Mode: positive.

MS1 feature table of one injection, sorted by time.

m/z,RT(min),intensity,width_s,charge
529.863,0.72,3.1e1,3,-
133.003,0.72,2.8e1,4,-
222.914,0.72,2.4e1,3,-
242.006,0.72,2.3e1,3,-
783.812,0.72,2.0e1,3,-
501.876,0.72,2.0e1,4,-
558.845,0.73,3.0e1,4,-
157.037,0.73,1.5e1,4,-
900.290,0.73,1.2e1,3,-
931.765,0.73,1.0e1,4,-
668.783,0.74,1.3e1,4,-
1205.406,0.80,4.0e1,2,-
1178.392,0.80,3.7e1,3,-
134.050,0.84,4.7e1,2,-
305.140,0.85,4.1e1,5,-
350.781,0.85,2.7e1,3,-
219.102,0.93,3.2e1,4,-
1227.363,0.94,4.4e1,2,-
115.041,0.94,3.7e1,4,-
713.200,0.94,3.1e1,2,-
1054.321,0.94,2.8e1,2,-
697.233,0.94,2.4e1,3,-
189.040,0.94,2.4e1,4,-
645.171,0.94,2.2e1,2,-
143.038,0.94,1.7e1,3,-
385.093,0.95,4.0e1,4,-
414.051,0.95,3.0e1,2,-
837.130,0.96,4.6e1,4,-
134.049,0.96,3.9e1,3,-
337.095,0.96,3.8e1,3,-
354.109,0.96,3.7e1,3,-
102.056,0.96,2.1e1,7,-
247.047,0.97,4.3e1,8,-
843.162,0.97,2.5e1,3,-
157.017,0.98,2.5e1,7,-
141.962,0.99,1.4e1,3,-
322.981,1.01,1.7e1,4,-
487.045,1.01,9.1e0,2,-
149.069,1.02,6.9e0,3,-
127.046,1.04,2.6e1,7,-
433.025,1.05,2.3e1,4,-
157.012,1.05,1.8e1,4,-
643.166,1.06,6.1e0,6,-
145.054,1.07,1.3e1,5,-
455.110,1.07,9.1e0,5,-
128.958,1.09,9.1e0,4,-
359.923,1.10,1.1e1,4,-
175.123,1.10,1.0e1,7,-
110.009,1.10,8.1e0,2,-
120.074,1.10,6.3e0,5,-
368.003,1.11,1.4e1,5,-
334.973,1.11,1.4e1,7,-
143.038,1.12,1.5e1,8,-
291.025,1.12,1.5e1,10,-
314.978,1.12,1.1e1,3,-
314.087,1.12,9.1e0,3,-
120.067,1.12,7.1e0,5,-
543.138,1.13,3.8e1,4,-
243.994,1.13,1.4e1,3,-
105.112,1.13,1.1e1,4,-
141.023,1.13,8.1e0,5,-
527.152,1.13,6.2e0,3,-
205.955,1.14,2.9e1,11,-
322.091,1.14,7.7e0,4,-
174.904,1.14,7.1e0,6,-
125.029,1.16,1.5e1,4,-
433.021,1.16,1.3e1,6,-
494.013,1.16,1.3e1,3,-
157.016,1.17,2.2e1,6,-
363.017,1.17,1.7e1,3,-
215.984,1.17,8.1e0,3,-
139.039,1.17,7.5e0,5,-
123.058,1.17,5.1e0,6,-
116.039,1.18,6.1e0,5,-
222.947,1.18,5.1e0,3,-
148.068,1.19,3.7e1,11,-
158.960,1.20,1.0e1,3,-
233.989,1.20,7.1e0,6,-
128.956,1.21,1.8e1,5,-
143.037,1.21,1.7e1,4,-
110.006,1.22,8.1e0,7,-
155.005,1.23,1.7e1,3,-
138.059,1.24,7.9e0,5,-
277.111,1.26,4.7e1,4,-
128.032,1.26,1.0e1,9,-
275.997,1.27,3.1e1,7,-
102.095,1.28,1.7e1,13,-
136.065,1.28,1.6e1,5,-
346.974,1.28,9.1e0,6,-
219.026,1.28,6.1e0,7,-
133.061,1.29,2.0e1,4,-
145.971,1.30,2.1e1,4,-
390.978,1.30,9.1e0,4,-
189.044,1.31,2.4e1,13,-
171.034,1.31,8.2e0,3,-
116.041,1.32,9.1e0,4,-
113.965,1.33,2.5e1,13,-
155.010,1.33,1.4e1,4,-
124.045,1.34,3.1e1,3,-
495.011,1.34,8.1e0,3,-
